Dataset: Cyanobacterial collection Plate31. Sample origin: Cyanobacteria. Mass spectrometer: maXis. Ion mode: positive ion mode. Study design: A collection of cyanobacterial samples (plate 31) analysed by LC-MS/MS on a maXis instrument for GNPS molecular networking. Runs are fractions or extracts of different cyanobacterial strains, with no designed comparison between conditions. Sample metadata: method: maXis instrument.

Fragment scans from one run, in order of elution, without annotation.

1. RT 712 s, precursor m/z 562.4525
mz,intensity
133.1456,245
162.0065,245
164.0806,207
165.9960,202
186.0329,279
195.2035,254
204.1707,216
227.0458,600
239.2634,375
318.3757,317
336.3864,240
343.2926,259
346.4174,999
347.4217,375
363.0817,365
364.3601,245
364.4475,216
431.0815,250
449.5187,221
457.7181,240
500.1653,274
544.4619,216
559.6294,221
559.7493,370
559.7939,384
560.6168,384
560.7053,427
560.7471,254

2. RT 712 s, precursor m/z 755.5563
mz,intensity
51.0326,451
136.1694,451
201.0397,500
217.2179,528
229.2293,500
249.2631,432
252.1882,461
260.2687,471
275.2939,432
297.2906,471
353.0500,509
363.0686,538
385.3746,480
405.3936,442
422.4591,538
459.5086,461
488.6838,442
498.4306,451
552.6160,538
584.6299,490
589.6608,471
604.6331,461
627.6978,490
685.7200,807
686.7315,884
705.7401,451
711.6844,999
712.6736,682

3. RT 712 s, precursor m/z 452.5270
mz,intensity
188.0038,438
222.0145,475
289.2660,487
315.6891,451
380.3073,438
385.4645,548
406.0035,487
413.4417,999
414.4495,451
449.5356,585
452.5310,755

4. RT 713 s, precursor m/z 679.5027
mz,intensity
118.0994,445
159.0348,596
209.2121,445
239.2574,437
252.3107,504
265.2804,705
282.1058,453
473.1367,453
481.5415,873
495.4876,546
496.4926,671
537.5703,428
542.6870,504
542.8262,554
551.5592,839
551.6223,697
591.6972,747
592.7059,487
623.6833,453
635.8337,571
663.7538,613
665.7410,798
675.7606,487
677.6795,445
677.7415,579
677.7955,755
677.8437,999
677.8917,638

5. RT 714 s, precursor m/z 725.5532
mz,intensity
657.8395,233
658.8522,102
659.8580,65
685.7388,999
686.7413,465
687.7439,123
688.7590,48
722.8306,35
722.8796,33
723.9561,39

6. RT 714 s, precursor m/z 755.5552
mz,intensity
105.1207,74
116.1004,81
227.0512,79
236.2494,81
242.1915,84
277.3051,92
303.8266,90
318.3736,100
395.3057,77
395.3611,74
432.4529,92
435.4718,74
437.3781,74
455.4993,77
500.2075,90
533.4971,302
534.4949,223
542.6545,92
563.6232,77
593.5363,999
594.5410,345
596.5416,79
685.7341,172
685.7648,138
686.7599,82
711.6990,96
713.7583,98
751.8380,103

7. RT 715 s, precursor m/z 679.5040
mz,intensity
211.2700,415
221.2244,345
263.2465,345
265.2364,394
298.3633,394
322.3827,387
348.3537,457
373.3525,352
380.3606,345
431.4214,373
464.5118,542
481.4850,866
495.4165,493
496.4203,485
550.3227,373
552.5043,584
609.6214,640
622.7828,359
634.6312,359
635.7513,901
663.6395,817
664.6509,999
676.6883,612
677.6548,985
677.6892,950
677.7360,535
677.7933,485
677.9841,507

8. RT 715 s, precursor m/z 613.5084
mz,intensity
47.9258,284
112.1486,271
121.1374,316
159.0147,277
175.1686,355
176.1579,271
185.1817,264
188.1815,258
216.9876,258
262.8397,271
266.0475,309
281.7329,355
284.8923,284
293.3024,277
293.9778,393
305.2890,284
318.3269,535
318.3552,406
339.2488,322
360.3435,264
362.9061,316
406.4657,277
411.1302,400
523.5773,355
542.5746,309
542.6450,322
610.5974,335
611.6606,999

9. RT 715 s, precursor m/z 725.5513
mz,intensity
127.9048,30
336.3547,38
337.3599,40
342.4017,33
448.4125,34
657.7511,164
658.7490,97
659.7722,43
679.7434,37
685.6445,999
686.2842,31
686.6495,547
687.6533,111

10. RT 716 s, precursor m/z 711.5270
mz,intensity
119.1227,427
137.9326,405
146.1566,391
160.1168,347
235.1961,391
260.1435,463
344.3549,441
371.2751,376
375.3477,391
375.3940,391
381.3379,398
402.3640,362
410.4818,347
431.0379,572
445.4802,384
473.5095,347
474.0121,355
495.4012,391
543.6743,355
551.4753,362
556.0054,369
566.6159,376
643.6830,601
664.6360,434
701.4639,463
708.6904,413
709.7045,999
709.8575,384

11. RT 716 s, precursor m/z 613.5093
mz,intensity
145.1380,247
176.0027,161
191.0874,161
201.7994,161
217.1695,142
227.0105,449
264.0151,142
318.3328,348
319.3293,146
323.3899,157
332.2736,142
373.2182,138
387.3661,157
416.3826,198
416.4355,161
422.2765,142
452.4428,138
458.8676,213
458.9998,146
468.4942,146
475.5127,172
510.5218,150
558.5381,153
580.4012,153
586.7484,195
610.4963,165
610.6565,165
611.6273,999

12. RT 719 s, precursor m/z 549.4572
mz,intensity
147.1473,340
154.1732,398
157.1383,369
179.1420,297
195.1463,311
200.1524,420
201.2041,304
254.9312,318
257.3235,326
267.2218,673
268.2220,384
269.2335,326
272.7065,318
281.2895,304
283.7083,405
285.2256,297
287.8807,318
296.3135,326
317.2311,326
334.1156,333
426.4104,405
463.4537,391
463.5137,318
472.4887,304
532.5853,318
546.5664,369
547.4896,297
547.5683,999
